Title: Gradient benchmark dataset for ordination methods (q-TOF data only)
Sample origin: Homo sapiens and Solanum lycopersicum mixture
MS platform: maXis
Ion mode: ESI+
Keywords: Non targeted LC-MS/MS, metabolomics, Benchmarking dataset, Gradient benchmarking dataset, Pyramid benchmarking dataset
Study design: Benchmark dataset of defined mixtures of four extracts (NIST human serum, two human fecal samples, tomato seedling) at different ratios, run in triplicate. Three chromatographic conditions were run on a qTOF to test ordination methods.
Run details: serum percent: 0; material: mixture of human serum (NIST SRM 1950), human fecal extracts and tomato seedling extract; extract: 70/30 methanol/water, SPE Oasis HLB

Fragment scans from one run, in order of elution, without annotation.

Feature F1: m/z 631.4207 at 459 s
- 317.1296;2
- 317.1782;26
- 318.1837;4
- 333.1692;2
- 335.1876;100
- 336.1918;18
- 337.1958;4
- 353.1983;32
- 354.2028;7

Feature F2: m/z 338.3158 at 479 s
- 254.2932;4
- 268.2976;100
- 269.3032;25
- 270.3067;3
- 338.3154;40

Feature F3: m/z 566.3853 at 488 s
- 151.0769;3
- 165.0903;100
- 166.0946;13
- 177.0905;3
- 191.1049;4
- 205.1236;7
- 219.1372;2
- 358.2868;3
- 426.3514;4
- 427.3566;19
- 428.3568;4
- 546.3589;3

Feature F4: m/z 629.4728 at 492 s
- 109.1015;4
- 121.1018;3
- 135.1162;4
- 147.1142;4
- 177.1650;5
- 179.0672;4
- 193.1917;3
- 259.2437;4
- 315.1599;3
- 317.1541;4
- 317.2081;100
- 318.2107;29
- 319.2108;3
- 320.2207;2
- 335.2572;12
- 336.2556;3
- 357.2360;3
- 486.2464;3

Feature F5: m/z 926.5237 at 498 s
- 143.1168;11
- 171.1119;27
- 183.1490;14
- 203.1423;22
- 242.1467;12
- 260.1605;13
- 274.0885;21
- 359.2285;12
- 371.1385;91
- 372.1365;13
- 456.2286;23
- 484.2220;100
- 485.2305;19
- 597.3036;55
- 598.3073;21
- 668.3420;27
- 669.3442;16
- 739.3774;27

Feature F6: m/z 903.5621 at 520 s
- 133.0892;4
- 155.0121;3
- 155.0643;3
- 241.1617;3
- 285.9499;3
- 414.6505;3
- 421.2953;3
- 501.3004;3
- 501.3686;5
- 533.2631;3
- 539.2734;3
- 903.5602;100

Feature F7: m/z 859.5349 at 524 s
- 205.1188;1
- 251.0414;1
- 291.2254;1
- 319.1498;1
- 326.1659;1
- 443.3373;1
- 523.2620;1
- 523.3264;1
- 567.2285;1
- 859.5377;100

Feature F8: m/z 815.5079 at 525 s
- 155.0723;1
- 184.0736;1
- 246.1025;1
- 291.2308;1
- 319.2227;1
- 353.1974;1
- 371.2485;1
- 477.2923;1
- 481.2603;1
- 490.3240;1
- 517.2490;1
- 517.2917;3
- 519.2917;1
- 524.3698;1
- 524.4078;1
- 815.5105;100

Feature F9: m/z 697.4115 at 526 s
- 137.0592;1
- 155.0703;1
- 184.0757;1
- 319.2237;2
- 351.2503;1
- 361.2710;2
- 369.1411;1
- 398.2458;1
- 611.3055;1
- 639.4124;2
- 640.4122;1
- 697.4108;100

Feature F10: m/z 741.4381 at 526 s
- 98.9729;1
- 310.2098;1
- 319.2191;1
- 349.1988;1
- 367.2132;1
- 371.2487;1
- 375.2434;1
- 383.3215;1
- 413.2252;1
- 414.3043;2
- 415.2058;1
- 622.0214;1
- 683.3859;1
- 683.4363;2
- 684.4388;1
- 741.4370;100

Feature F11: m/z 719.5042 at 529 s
- 103.0393;3
- 247.2085;3
- 291.2282;3
- 331.2267;6
- 351.2483;37
- 352.2520;6
- 353.2638;3
- 391.2440;100
- 392.2473;29
- 393.2546;3

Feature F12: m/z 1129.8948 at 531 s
- 149.1318;2
- 163.1474;2
- 169.1218;2
- 177.1625;2
- 195.1376;3
- 209.1528;3
- 223.1684;2
- 237.1842;2
- 245.2258;2
- 249.1842;3
- 263.1997;3
- 323.2719;4
- 341.2822;14
- 342.2858;4
- 359.2930;100
- 360.2965;24
- 361.2998;3

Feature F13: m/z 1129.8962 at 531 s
- 149.1318;3
- 163.1474;3
- 169.1217;2
- 177.1629;3
- 191.1786;2
- 195.1375;3
- 209.1528;3
- 223.1687;3
- 245.2257;3
- 249.1838;3
- 263.1996;3
- 323.2723;5
- 341.2825;14
- 342.2860;4
- 359.2929;100
- 360.2965;24
- 361.2998;3

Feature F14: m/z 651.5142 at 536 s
- 323.2544;11
- 324.2571;2
- 336.1752;4
- 337.1796;2
- 337.2701;2
- 351.2491;100
- 352.2526;20
- 353.2576;2

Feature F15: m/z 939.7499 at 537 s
- 339.2189;19
- 340.2224;3
- 357.2299;43
- 358.2328;9
- 375.2401;7
- 639.4850;100
- 640.4887;36
- 641.4910;8

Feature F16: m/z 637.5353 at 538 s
- 321.2079;4
- 323.2539;45
- 324.2568;10
- 337.2700;100
- 338.2735;23
- 339.2198;22
- 339.2766;2
- 340.2215;2
- 357.2296;24
- 358.2325;2
- 375.2412;3

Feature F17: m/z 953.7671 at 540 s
- 336.1727;35
- 337.1743;8
- 339.2192;35
- 340.2196;6
- 354.1833;6
- 357.2299;96
- 358.2325;24
- 375.2406;16
- 487.3400;6
- 541.3151;6
- 618.4229;8
- 619.4330;6
- 639.4866;100
- 640.4897;41
- 641.4860;8
- 653.4979;77
- 654.5042;37
- 655.5094;7

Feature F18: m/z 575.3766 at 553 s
- 105.0706;1
- 135.1138;2
- 161.1285;1
- 177.1237;2
- 237.1078;2
- 283.0594;1
- 297.1341;1
- 305.1723;2
- 333.2151;2
- 339.2763;2
- 357.2770;1
- 517.3194;2
- 517.3718;13
- 518.3730;4
- 572.0210;1
- 573.3687;3
- 573.4157;1
- 575.3738;100

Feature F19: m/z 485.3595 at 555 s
- 169.0961;4
- 189.9953;3
- 209.0745;4
- 224.1236;6
- 243.0690;3
- 269.1478;4
- 300.9774;3
- 319.2678;4
- 321.2751;29
- 322.2737;8
- 324.1114;4
- 355.2163;4
- 406.2644;4
- 433.2712;4
- 446.2141;4
- 483.3182;8
- 483.3551;6
- 485.3564;100

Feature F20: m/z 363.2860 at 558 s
- 98.9748;16
- 109.1002;11
- 123.1174;9
- 135.0444;8
- 135.1134;14
- 137.0241;7
- 151.1090;6
- 163.0290;7
- 169.1265;12
- 181.1249;16
- 192.1253;7
- 268.3014;6
- 269.2978;7
- 296.3273;43
- 303.2001;6
- 321.2083;23
- 322.2181;13
- 363.2821;100

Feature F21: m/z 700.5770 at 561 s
- 190.1292;8
- 199.1373;3
- 360.2796;18
- 360.7808;11
- 361.2809;3
- 363.2871;100
- 364.2910;9

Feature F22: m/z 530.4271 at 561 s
- 98.9758;16
- 135.1217;5
- 169.1256;16
- 172.1219;8
- 178.1305;6
- 181.1239;32
- 190.1300;100
- 199.1343;32
- 303.1952;6
- 321.2120;57
- 322.2135;9
- 339.2239;6
- 360.2792;41
- 360.7824;13
- 361.2821;10
- 379.2518;11
- 380.2531;7
- 473.2974;7

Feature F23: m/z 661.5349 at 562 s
- 321.2404;100
- 322.2433;18
- 355.2158;3
- 363.2870;16
- 364.2912;3

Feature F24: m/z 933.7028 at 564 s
- 337.2060;9
- 355.2160;27
- 356.2199;5
- 373.2271;5
- 635.4570;100
- 636.4609;38
- 637.4628;8

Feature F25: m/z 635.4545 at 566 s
- 184.0724;3
- 299.2572;2
- 321.2413;53
- 322.2435;9
- 337.2070;33
- 337.2744;3
- 338.2109;6
- 355.2166;100
- 356.2205;20
- 357.2139;2
- 373.2276;23
- 374.2239;4
- 378.2325;3
- 423.2950;3
- 635.4589;16

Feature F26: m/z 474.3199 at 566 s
- 132.0441;3
- 134.0592;7
- 153.0419;5
- 160.0390;23
- 161.0406;2
- 178.0501;68
- 179.0529;5
- 196.0608;100
- 197.0643;12
- 355.2179;6

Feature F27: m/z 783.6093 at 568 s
- 184.0742;11
- 321.2385;5
- 321.2789;9
- 355.2161;2
- 455.1396;2
- 483.3393;5
- 484.3525;54
- 485.3619;100
- 486.3650;26
- 487.2009;3
- 487.3652;7
- 488.2148;3

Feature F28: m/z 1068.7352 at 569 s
- 155.0685;7
- 199.1027;6
- 299.2629;5
- 355.2172;4
- 472.2432;30
- 473.2457;5
- 483.0938;4
- 490.1898;5
- 490.2469;34
- 491.2260;6
- 563.2881;4
- 635.4705;6
- 636.4557;5
- 754.5302;5
- 770.4908;100
- 771.4279;5
- 771.4984;47
- 772.4843;9

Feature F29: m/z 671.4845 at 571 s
- 125.0213;2
- 321.2404;18
- 322.2427;2
- 373.2352;100
- 374.2379;23
- 375.2452;3

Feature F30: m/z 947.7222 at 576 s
- 321.2772;7
- 483.3452;6
- 484.3530;96
- 485.3600;100
- 486.3624;28
- 487.3639;4

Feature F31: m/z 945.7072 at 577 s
- 165.0936;2
- 321.2749;5
- 483.3427;6
- 484.3525;100
- 485.3590;75
- 486.3645;15

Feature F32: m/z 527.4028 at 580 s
- 98.9756;17
- 109.1017;5
- 116.9856;7
- 121.1016;4
- 189.1223;100
- 190.1250;6
- 198.1263;53
- 207.1398;3
- 210.1359;3
- 261.2585;3
- 321.2788;8
- 335.2271;5
- 358.2631;43
- 358.7667;23
- 359.2650;3
- 377.2371;39
- 378.2375;8
- 379.2503;3

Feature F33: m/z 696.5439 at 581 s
- 189.1222;30
- 198.1277;27
- 358.2637;93
- 358.7655;42
- 359.2672;10
- 359.7694;2
- 361.2719;100
- 362.2754;9
- 377.2379;9

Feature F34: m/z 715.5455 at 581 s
- 321.2791;2
- 361.2716;61
- 362.2744;14
- 377.2665;100
- 378.2700;24
- 379.2715;3
- 395.2092;3

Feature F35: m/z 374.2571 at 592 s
- 95.0857;16
- 109.1019;12
- 112.9893;3
- 123.1165;5
- 131.0021;25
- 135.1154;5
- 149.0128;18
- 161.1342;6
- 167.0223;9
- 175.1491;4
- 245.2249;6
- 263.2362;6
- 319.1933;54
- 320.1957;8
- 321.2059;4
- 337.2042;100
- 338.2104;19
- 355.2168;4

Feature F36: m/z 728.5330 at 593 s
- 131.0016;3
- 149.0128;3
- 197.1190;17
- 206.1263;3
- 243.1425;6
- 263.2370;6
- 319.1947;10
- 337.2043;22
- 337.2727;6
- 338.2118;5
- 374.2579;61
- 374.7600;29
- 375.2600;9
- 376.2573;2
- 377.2665;100
- 378.2689;9
- 393.2326;7
- 419.1348;2

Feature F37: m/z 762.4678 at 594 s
- 165.0906;4
- 184.0729;10
- 332.1671;2
- 333.1690;5
- 334.1597;18
- 335.1671;100
- 336.1696;21
- 337.1714;3
- 337.2703;7
- 338.2790;3
- 353.1803;5
- 378.1856;5
- 393.2347;3
- 407.2058;3
- 408.2024;5
- 409.2039;6
- 410.2101;2
- 411.2039;4

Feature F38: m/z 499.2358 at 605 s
- 98.9846;25
- 151.0766;10
- 155.0098;54
- 277.0774;9
- 307.1353;11
- 308.1429;16
- 309.1470;31
- 325.1469;21
- 326.1527;11
- 327.1642;15
- 328.1604;15
- 339.1637;9
- 456.2006;12
- 458.2119;100
- 459.2220;35
- 461.2209;19
- 476.2265;19
- 497.3638;23

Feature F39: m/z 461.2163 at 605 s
- 109.1010;2
- 137.0959;3
- 149.0968;5
- 164.0834;13
- 165.0912;100
- 166.0943;11
- 177.0900;5
- 179.0689;8
- 189.0926;3
- 195.0682;3
- 199.0014;2
- 203.0250;5
- 203.1077;6
- 205.0150;3
- 205.1220;9
- 426.3394;2
- 442.3415;10
- 443.3451;3

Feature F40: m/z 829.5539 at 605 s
- 149.0948;6
- 184.0654;6
- 277.2168;10
- 278.2112;4
- 313.2733;5
- 375.2526;5
- 426.2732;100
- 427.2799;97
- 428.2823;10
- 461.2594;8
- 471.3418;11
- 472.3353;13
- 474.2229;5
- 475.2282;5
- 475.2996;4
- 479.3258;7
- 483.2060;4
- 829.5568;35

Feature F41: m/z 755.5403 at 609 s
- 125.0206;2
- 184.0741;5
- 375.2507;100
- 376.2529;21
- 377.2545;3
- 403.2814;35
- 404.2852;10
- 592.4366;7
- 593.4396;4

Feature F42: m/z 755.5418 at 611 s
- 165.0899;3
- 184.0726;12
- 375.2502;100
- 376.2540;30
- 377.2542;2
- 399.2541;3
- 400.2541;2
- 401.2684;2
- 403.2802;45
- 404.2859;13
- 405.2894;2
- 592.4332;29
- 593.4413;15
- 594.4443;4
- 610.4530;6
- 611.4481;4

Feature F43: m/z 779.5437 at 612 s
- 113.0595;3
- 125.0223;3
- 184.0683;5
- 237.0318;3
- 275.1501;3
- 291.1598;3
- 343.2624;7
- 375.2529;4
- 398.2390;4
- 399.1866;10
- 399.2505;100
- 400.2534;34
- 401.2650;30
- 402.2699;9
- 403.2822;90
- 404.2859;13
- 776.4550;4
- 776.5341;11

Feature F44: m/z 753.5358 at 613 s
- 165.0898;7
- 375.1982;5
- 375.2500;100
- 376.2529;25
- 399.2486;20
- 401.2641;9
- 402.2710;5
- 403.2815;49
- 404.2820;9
- 592.4366;85
- 593.4407;30
- 594.4283;6
- 608.4260;7
- 609.4415;5
- 610.4476;18
- 611.4425;6
- 626.4440;5
- 717.5267;8

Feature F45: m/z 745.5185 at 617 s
- 375.2499;100
- 376.2541;18
- 377.2594;2
- 393.2603;22
- 394.2638;4

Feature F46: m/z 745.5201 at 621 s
- 125.0198;3
- 333.2390;2
- 375.2498;100
- 376.2539;25
- 377.2552;3
- 393.2606;95
- 394.2639;23
- 395.2661;3
- 403.2806;10
- 404.2836;3
- 405.2964;4

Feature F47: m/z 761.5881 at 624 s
- 184.0735;11
- 375.2502;5
- 376.2561;4
- 379.2815;100
- 380.2856;23
- 381.2919;3
- 393.2615;9
- 394.2615;2
- 401.2668;5
- 402.2709;6
- 403.2799;14
- 404.2849;5
- 405.2960;58
- 406.2987;14

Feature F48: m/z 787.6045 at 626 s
- 121.0997;2
- 184.0726;34
- 185.0760;4
- 203.1799;3
- 375.2549;5
- 376.2531;2
- 401.2610;15
- 402.2692;9
- 403.2791;22
- 404.2826;8
- 405.2971;100
- 406.2990;28
- 407.3038;4
- 408.2442;2
- 408.3446;3
- 409.2563;3
- 433.2935;16
- 434.2932;6

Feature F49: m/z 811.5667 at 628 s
- 401.2649;25
- 402.2689;6
- 433.2914;100
- 434.2953;23
- 435.2959;3

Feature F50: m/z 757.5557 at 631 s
- 379.2808;23
- 380.2841;5
- 401.2655;100
- 402.2688;27
- 403.2706;3

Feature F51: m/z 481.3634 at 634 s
- 165.0899;72
- 166.0921;9
- 179.0703;20
- 180.0734;7
- 191.1084;9
- 203.1078;8
- 207.0331;10
- 223.0617;32
- 224.0618;10
- 225.0433;62
- 226.0433;13
- 281.0520;14
- 299.0628;52
- 300.0620;20
- 301.0584;7
- 355.0643;7
- 451.3515;8
- 481.3653;100

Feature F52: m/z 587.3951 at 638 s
- 98.9752;7
- 113.0595;22
- 188.1148;6
- 201.0057;6
- 209.1194;100
- 218.1252;53
- 219.0182;7
- 333.2126;11
- 357.2078;30
- 358.2136;7
- 361.2045;9
- 375.2196;55
- 376.2213;14
- 398.2572;20
- 398.7586;15
- 399.2223;19
- 417.2295;15
- 558.0128;8

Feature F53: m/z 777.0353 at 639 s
- 209.1193;5
- 218.1248;3
- 398.2579;11
- 398.7600;5
- 401.2657;100
- 402.2693;15

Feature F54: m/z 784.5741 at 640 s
- 125.0206;3
- 401.2657;100
- 402.2691;52
- 403.2720;21
- 404.2748;3
- 405.2974;24
- 406.3006;6

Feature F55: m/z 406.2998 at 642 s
- 113.0570;21
- 125.9516;19
- 147.1192;18
- 149.1132;24
- 153.9969;21
- 169.0174;40
- 173.1353;31
- 175.0126;27
- 188.9879;27
- 189.0234;24
- 192.0082;18
- 193.0128;19
- 195.0139;20
- 237.0569;20
- 295.0511;23
- 335.1761;26
- 345.2695;30
- 406.2965;100

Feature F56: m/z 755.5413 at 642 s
- 125.0204;3
- 184.0719;4
- 374.3027;3
- 377.2663;30
- 378.2689;7
- 401.2657;100
- 402.2691;25
- 403.2722;3
- 405.2950;2

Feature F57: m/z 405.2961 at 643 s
- 91.0353;5
- 111.9768;5
- 131.0734;5
- 133.1025;6
- 154.9737;5
- 161.1286;5
- 165.0868;6
- 184.9959;6
- 209.1626;4
- 233.0455;4
- 249.1071;4
- 257.0722;5
- 277.2141;7
- 339.2164;14
- 345.2761;18
- 402.2635;7
- 403.2817;19
- 405.2992;100

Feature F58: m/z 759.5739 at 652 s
- 184.0722;4
- 377.2652;71
- 378.2693;18
- 379.2801;12
- 405.2967;100
- 406.3007;20
- 407.3054;2

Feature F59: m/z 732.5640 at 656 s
- 376.2738;5
- 376.7764;3
- 377.2657;38
- 378.2693;8
- 379.2811;100
- 380.2842;10

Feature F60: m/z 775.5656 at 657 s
- 359.2543;3
- 377.2656;4
- 379.2820;28
- 380.2849;6
- 401.2690;4
- 416.3111;7
- 417.3167;2
- 419.2763;100
- 420.2791;24
- 421.2832;4

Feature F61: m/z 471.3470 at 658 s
- 81.0713;55
- 123.0448;49
- 165.0866;69
- 189.1646;50
- 196.9216;63
- 209.0810;72
- 230.2469;50
- 299.2657;50
- 337.2105;100
- 468.3406;53

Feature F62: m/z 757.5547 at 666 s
- 184.0721;4
- 377.2654;48
- 378.2702;12
- 403.2813;100
- 404.2851;25
- 405.2896;4

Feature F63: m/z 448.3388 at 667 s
- 123.0432;18
- 136.0753;46
- 137.0970;15
- 143.0904;5
- 147.0425;8
- 148.0434;5
- 151.0760;11
- 163.0803;6
- 164.9870;4
- 165.0551;29
- 165.0892;100
- 166.0907;12
- 179.1090;4
- 181.0489;5
- 182.0809;14
- 189.1291;5
- 191.1097;5
- 217.1202;5

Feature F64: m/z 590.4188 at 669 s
- 95.0865;7
- 98.9757;10
- 189.1263;7
- 210.1274;100
- 219.0174;7
- 219.1327;27
- 321.2776;29
- 322.2834;8
- 335.2250;11
- 359.2247;82
- 360.2279;17
- 377.2356;59
- 378.2382;10
- 400.2750;27
- 400.7771;14
- 401.2357;39
- 402.2408;10
- 419.2463;16

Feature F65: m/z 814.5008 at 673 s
- 184.0742;25
- 277.2505;10
- 303.2698;6
- 332.1772;38
- 333.1822;12
- 351.1976;8
- 364.1710;9
- 373.1996;8
- 374.1893;36
- 375.1964;100
- 376.2000;23
- 377.2749;7
- 403.2837;9
- 417.2091;37
- 418.2060;10
- 435.2156;26
- 436.2243;7
- 494.2263;6

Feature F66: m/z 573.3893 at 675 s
- 95.0475;9
- 113.0597;25
- 173.0118;17
- 181.0549;8
- 183.0300;14
- 185.0261;12
- 187.0231;11
- 189.0222;7
- 197.0466;21
- 199.0420;10
- 201.0430;8
- 209.0829;13
- 211.0653;7
- 277.2516;100
- 278.2550;30
- 295.2618;32
- 309.1734;8
- 411.1985;7

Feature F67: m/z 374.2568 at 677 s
- 95.0486;62
- 98.9762;56
- 113.0587;87
- 116.9868;19
- 121.0631;62
- 121.0994;26
- 123.0828;18
- 125.0187;36
- 165.0432;19
- 201.0025;26
- 219.0191;42
- 220.0258;19
- 277.2459;46
- 295.2589;70
- 333.2049;29
- 351.2202;100
- 352.2161;35
- 369.2290;23

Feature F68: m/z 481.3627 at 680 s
- 95.0864;5
- 121.0939;6
- 187.1087;5
- 195.0851;5
- 227.1832;7
- 255.2322;12
- 256.2599;17
- 277.1741;6
- 351.1754;6
- 351.2189;9
- 355.9956;5
- 393.1603;7
- 451.3470;7
- 479.3441;7
- 481.3651;100

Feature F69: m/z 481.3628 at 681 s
- 149.1308;6
- 163.1504;5
- 193.0976;5
- 196.0628;4
- 214.9966;4
- 227.0535;5
- 228.2330;8
- 245.1625;4
- 255.2317;5
- 256.2662;12
- 283.2635;10
- 291.0997;6
- 321.2871;6
- 395.2272;5
- 451.3605;13
- 452.3749;7
- 479.3470;7
- 481.3677;100

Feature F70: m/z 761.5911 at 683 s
- 184.0740;33
- 377.2637;9
- 378.2716;5
- 381.2953;29
- 382.2905;4
- 392.2751;2
- 399.2474;7
- 400.2464;7
- 401.2707;2
- 403.1974;3
- 403.2807;100
- 404.2874;29
- 405.2946;9

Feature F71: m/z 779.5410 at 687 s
- 184.0726;4
- 399.2505;100
- 400.2136;3
- 400.2541;34
- 401.2598;7
- 403.2808;90
- 404.2863;23
- 405.2867;4
- 419.2754;3
- 421.3013;2
- 779.5463;5

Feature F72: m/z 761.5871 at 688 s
- 184.0730;9
- 381.2975;33
- 382.3010;11
- 399.2489;15
- 400.2549;16
- 401.2555;5
- 403.2813;100
- 404.2855;27
- 405.2883;4

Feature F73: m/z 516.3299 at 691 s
- 132.0442;10
- 133.0467;5
- 134.0599;42
- 135.0635;6
- 144.0555;5
- 160.0389;96
- 161.0424;8
- 162.0454;3
- 176.0748;3
- 178.0493;100
- 179.0518;9
- 196.0599;23
- 197.0811;10
- 238.0711;62
- 239.0732;10
- 257.2480;3
- 356.2582;4
- 374.2657;4

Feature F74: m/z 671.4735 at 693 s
- 123.1187;54
- 150.9681;44
- 151.1479;57
- 174.9894;100
- 176.9876;59
- 186.0533;37
- 195.0690;61
- 209.0819;77
- 251.1278;41
- 261.0441;37
- 281.2831;95
- 313.1716;37
- 331.1816;40
- 373.1704;40
- 385.2294;37
- 397.2212;39
- 415.2189;50
- 671.4706;85
